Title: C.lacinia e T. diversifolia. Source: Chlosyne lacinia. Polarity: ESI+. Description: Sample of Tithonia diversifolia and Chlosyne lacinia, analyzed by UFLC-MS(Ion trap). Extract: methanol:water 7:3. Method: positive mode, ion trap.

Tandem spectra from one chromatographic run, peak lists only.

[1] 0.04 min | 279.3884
mz: [149.116, 201.132, 203.898, 205.159, 207.086, 213.273, 215.180, 219.142, 223.237, 243.145, 251.317, 259.086, 261.260]
rel: [957, 275, 39, 794, 50, 23, 23, 1000, 79, 25, 38, 41, 42]

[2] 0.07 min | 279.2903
mz: [149.116, 167.114, 201.146, 205.120, 215.026, 219.124, 223.197]
rel: [1000, 36, 93, 550, 40, 560, 22]

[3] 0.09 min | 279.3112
mz: [149.120, 201.115, 204.054, 205.137, 219.157, 223.254, 260.244, 261.116, 262.148]
rel: [1000, 159, 30, 481, 610, 57, 28, 36, 24]

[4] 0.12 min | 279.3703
mz: [149.114, 201.116, 205.088, 205.251, 219.095, 223.060]
rel: [1000, 48, 347, 39, 458, 49]

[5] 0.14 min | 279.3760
mz: [149.114, 191.142, 201.142, 205.102, 219.102, 223.195, 233.197]
rel: [1000, 60, 123, 535, 709, 56, 26]

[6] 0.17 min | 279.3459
mz: [149.107, 191.162, 201.173, 205.142, 219.113, 260.149, 261.260]
rel: [1000, 44, 100, 642, 686, 48, 69]

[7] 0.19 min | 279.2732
mz: [149.132, 167.085, 191.199, 205.104, 219.122, 261.242]
rel: [1000, 21, 62, 595, 369, 26]

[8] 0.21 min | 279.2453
mz: [149.099, 167.117, 191.081, 201.017, 205.144, 219.113, 223.184, 243.201]
rel: [1000, 36, 117, 56, 352, 929, 26, 28]

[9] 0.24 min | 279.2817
mz: [149.129, 190.117, 191.086, 201.119, 205.106, 219.144, 237.929]
rel: [1000, 23, 34, 78, 357, 539, 30]

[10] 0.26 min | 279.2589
mz: [149.137, 167.179, 191.176, 201.191, 205.098, 219.137, 225.180, 251.117, 261.207]
rel: [1000, 32, 49, 91, 513, 598, 64, 22, 81]

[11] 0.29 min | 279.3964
mz: [149.123, 150.117, 191.210, 201.045, 205.160, 219.123, 261.142]
rel: [1000, 24, 60, 108, 359, 719, 39]

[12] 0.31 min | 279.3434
mz: [149.122, 149.898, 191.117, 201.126, 205.114, 219.134, 261.061, 261.258]
rel: [1000, 21, 28, 35, 346, 608, 37, 20]

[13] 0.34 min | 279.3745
mz: [149.146, 190.937, 201.190, 205.110, 219.134, 223.169, 243.196]
rel: [1000, 20, 102, 451, 345, 20, 28]

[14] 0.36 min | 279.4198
mz: [149.118, 150.054, 201.089, 205.147, 209.148, 219.124, 243.149, 276.937]
rel: [1000, 37, 161, 482, 50, 541, 37, 48]

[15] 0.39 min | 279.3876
mz: [149.122, 201.162, 205.135, 215.133, 219.129, 223.162, 243.211]
rel: [1000, 71, 356, 26, 357, 65, 40]

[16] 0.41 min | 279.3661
mz: [121.117, 149.164, 191.065, 201.102, 205.071, 219.077, 223.211, 243.246]
rel: [31, 1000, 78, 126, 438, 597, 38, 82]

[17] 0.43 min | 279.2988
mz: [149.123, 191.172, 199.211, 201.144, 205.141, 219.105, 223.149]
rel: [1000, 32, 21, 155, 689, 658, 21]

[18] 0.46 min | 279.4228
mz: [149.127, 201.059, 205.094, 219.171, 223.117]
rel: [1000, 46, 490, 669, 23]

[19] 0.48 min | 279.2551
mz: [121.148, 149.114, 190.961, 197.242, 201.092, 204.774, 205.139, 215.136, 219.123, 233.273]
rel: [38, 1000, 25, 25, 109, 48, 583, 33, 494, 30]

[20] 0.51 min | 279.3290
mz: [149.117, 191.185, 205.081, 219.138, 256.006]
rel: [1000, 21, 452, 353, 29]

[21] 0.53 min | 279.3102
mz: [149.116, 167.181, 201.126, 203.179, 205.144, 209.242, 219.122, 243.211, 251.117, 261.202]
rel: [1000, 56, 108, 25, 448, 25, 589, 28, 23, 26]

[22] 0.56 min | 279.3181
mz: [149.109, 166.085, 167.085, 187.086, 191.120, 201.189, 204.214, 205.081, 219.188, 223.126, 243.117, 261.133]
rel: [1000, 36, 24, 22, 93, 156, 52, 634, 929, 79, 28, 45]

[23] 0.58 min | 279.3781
mz: [149.124, 163.211, 167.179, 173.149, 191.103, 201.148, 205.172, 219.126, 223.137, 261.148]
rel: [1000, 27, 31, 24, 73, 71, 385, 742, 49, 20]

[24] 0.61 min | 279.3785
mz: [149.156, 167.023, 201.127, 205.155, 219.117, 223.152, 233.148]
rel: [1000, 20, 109, 442, 659, 41, 20]

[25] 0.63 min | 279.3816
mz: [149.101, 195.211, 201.012, 201.231, 205.108, 219.119, 219.260]
rel: [1000, 30, 68, 22, 524, 659, 97]

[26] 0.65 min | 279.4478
mz: [149.131, 150.148, 191.107, 201.154, 205.122, 207.210, 219.099, 261.149]
rel: [915, 22, 33, 127, 668, 22, 1000, 33]

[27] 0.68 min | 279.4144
mz: [149.112, 201.083, 204.800, 205.163, 219.162, 223.117, 237.961, 255.949]
rel: [838, 111, 46, 618, 1000, 22, 31, 35]

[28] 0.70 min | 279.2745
mz: [149.118, 201.164, 205.135, 207.211, 219.126, 223.153, 260.242]
rel: [1000, 61, 464, 24, 521, 31, 24]

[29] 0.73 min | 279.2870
mz: [149.136, 167.128, 190.962, 201.114, 204.179, 205.089, 205.227, 215.242, 219.129, 220.054, 223.122, 261.209]
rel: [1000, 85, 55, 76, 33, 385, 31, 22, 507, 32, 50, 60]

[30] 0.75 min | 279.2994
mz: [149.112, 167.069, 187.242, 191.066, 201.044, 202.117, 205.134, 208.148, 219.127, 222.148, 233.148, 255.942]
rel: [1000, 26, 40, 44, 85, 27, 380, 24, 479, 25, 28, 29]

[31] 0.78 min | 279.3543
mz: [137.178, 149.141, 167.148, 191.164, 201.153, 205.119, 219.120, 223.159, 255.992, 261.211]
rel: [29, 1000, 41, 38, 120, 521, 682, 63, 28, 40]

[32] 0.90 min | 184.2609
mz: [85.991, 125.143, 143.055, 160.092]
rel: [146, 1000, 562, 444]

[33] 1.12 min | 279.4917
mz: [149.102, 191.025, 201.014, 201.221, 205.095, 219.129, 233.148, 261.086]
rel: [1000, 84, 48, 58, 498, 570, 27, 29]

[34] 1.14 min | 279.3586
mz: [149.121, 201.063, 205.158, 219.135, 223.133, 229.179, 243.273, 261.128]
rel: [1000, 61, 469, 432, 60, 45, 27, 85]

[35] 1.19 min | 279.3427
mz: [149.154, 200.148, 201.166, 205.134, 207.086, 219.104, 223.191, 225.273, 261.151]
rel: [1000, 35, 145, 593, 27, 685, 26, 42, 86]

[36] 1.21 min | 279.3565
mz: [149.131, 167.179, 191.160, 201.130, 205.135, 219.119, 223.229, 261.191, 262.241]
rel: [1000, 32, 106, 131, 486, 884, 36, 75, 42]

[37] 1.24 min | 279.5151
mz: [149.121, 191.082, 201.179, 205.148, 219.112, 223.192, 224.180, 242.023, 261.242, 261.961]
rel: [1000, 32, 131, 482, 795, 74, 28, 26, 26, 24]

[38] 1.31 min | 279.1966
mz: [135.148, 149.114, 191.072, 201.073, 204.842, 205.156, 209.242, 219.155, 233.211]
rel: [39, 1000, 33, 106, 102, 475, 24, 381, 26]

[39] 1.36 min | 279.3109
mz: [149.142, 179.117, 201.109, 205.147, 215.242, 219.097, 237.148, 261.211]
rel: [1000, 20, 143, 468, 43, 864, 21, 28]

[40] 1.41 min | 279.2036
mz: [149.107, 167.086, 201.157, 205.140, 219.148, 233.172, 246.242]
rel: [1000, 30, 67, 297, 610, 46, 51]

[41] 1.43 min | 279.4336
mz: [149.129, 201.110, 205.153, 219.133, 223.203]
rel: [1000, 40, 352, 494, 65]

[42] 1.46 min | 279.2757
mz: [149.083, 149.834, 167.086, 201.154, 205.156, 215.148, 219.127, 236.242, 260.211]
rel: [1000, 35, 75, 84, 290, 44, 330, 23, 28]

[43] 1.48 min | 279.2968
mz: [149.100, 167.117, 201.106, 205.147, 219.162, 223.188, 243.198, 257.867]
rel: [1000, 32, 37, 296, 430, 26, 47, 30]

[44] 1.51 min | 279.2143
mz: [149.125, 167.115, 201.139, 205.151, 219.150, 223.074, 251.117]
rel: [1000, 22, 85, 408, 637, 29, 26]

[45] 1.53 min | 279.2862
mz: [149.123, 191.150, 201.114, 205.141, 219.131]
rel: [1000, 46, 183, 435, 714]

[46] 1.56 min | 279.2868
mz: [149.106, 150.150, 201.113, 205.128, 219.142, 222.867, 223.206, 237.211, 256.023, 261.305]
rel: [1000, 37, 68, 391, 509, 27, 75, 65, 27, 31]

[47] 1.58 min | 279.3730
mz: [125.086, 149.102, 150.148, 191.229, 201.089, 205.160, 215.186, 219.111, 223.030, 233.148]
rel: [29, 1000, 22, 24, 124, 507, 38, 641, 66, 27]

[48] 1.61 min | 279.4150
mz: [149.127, 201.199, 205.161, 219.127, 223.103, 243.260]
rel: [1000, 115, 521, 708, 38, 20]

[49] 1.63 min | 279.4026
mz: [149.135, 190.888, 191.187, 201.156, 205.150, 219.161, 223.080]
rel: [1000, 26, 25, 103, 386, 533, 24]

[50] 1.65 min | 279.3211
mz: [149.085, 167.148, 191.091, 201.145, 205.082, 215.262, 219.125, 223.026, 235.242]
rel: [1000, 29, 42, 54, 340, 33, 455, 28, 23]

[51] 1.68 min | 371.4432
mz: [147.159, 147.962, 229.148, 241.300, 259.275, 311.179, 352.898, 355.065, 355.328]
rel: [1000, 30, 52, 234, 487, 67, 52, 264, 52]

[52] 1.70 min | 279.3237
mz: [149.110, 201.150, 205.170, 215.117, 219.154, 233.242, 237.211]
rel: [1000, 99, 473, 26, 770, 20, 40]

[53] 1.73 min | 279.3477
mz: [149.122, 201.100, 205.169, 219.120, 223.115, 237.023, 261.179]
rel: [1000, 88, 556, 715, 85, 40, 27]

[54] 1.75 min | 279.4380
mz: [149.122, 201.187, 202.148, 205.162, 219.130, 233.156]
rel: [1000, 53, 22, 198, 492, 83]

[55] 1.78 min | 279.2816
mz: [149.141, 190.927, 201.133, 205.155, 219.124, 261.140]
rel: [1000, 25, 68, 492, 532, 26]

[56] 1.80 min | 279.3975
mz: [149.109, 201.120, 205.159, 215.238, 219.139, 220.086, 223.162, 231.117, 261.238]
rel: [1000, 102, 490, 21, 534, 28, 29, 23, 22]

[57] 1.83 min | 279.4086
mz: [149.119, 161.117, 167.076, 191.141, 201.096, 202.117, 205.135, 219.116, 220.023, 223.154, 237.231, 255.898, 261.198]
rel: [1000, 21, 40, 35, 86, 38, 550, 814, 30, 20, 23, 24, 80]

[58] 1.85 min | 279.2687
mz: [149.090, 164.179, 201.255, 204.245, 204.856, 205.125, 219.139, 223.081, 261.179]
rel: [1000, 24, 30, 31, 75, 280, 555, 27, 32]

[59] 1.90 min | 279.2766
mz: [149.111, 167.117, 173.117, 201.119, 205.143, 219.109, 223.098]
rel: [1000, 26, 26, 67, 423, 771, 48]

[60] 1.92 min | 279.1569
mz: [149.133, 173.148, 181.148, 201.157, 205.180, 219.111, 223.063, 265.117]
rel: [828, 20, 22, 131, 286, 1000, 90, 54]

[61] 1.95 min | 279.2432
mz: [149.113, 205.105, 219.109, 261.150]
rel: [1000, 470, 368, 93]

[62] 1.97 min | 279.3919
mz: [149.120, 163.180, 191.215, 201.164, 205.124, 219.149, 223.208]
rel: [1000, 33, 21, 108, 290, 358, 57]

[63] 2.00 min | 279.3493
mz: [149.127, 151.117, 173.219, 201.093, 205.138, 219.141, 220.204, 223.102, 233.160]
rel: [1000, 30, 47, 98, 594, 648, 35, 30, 25]
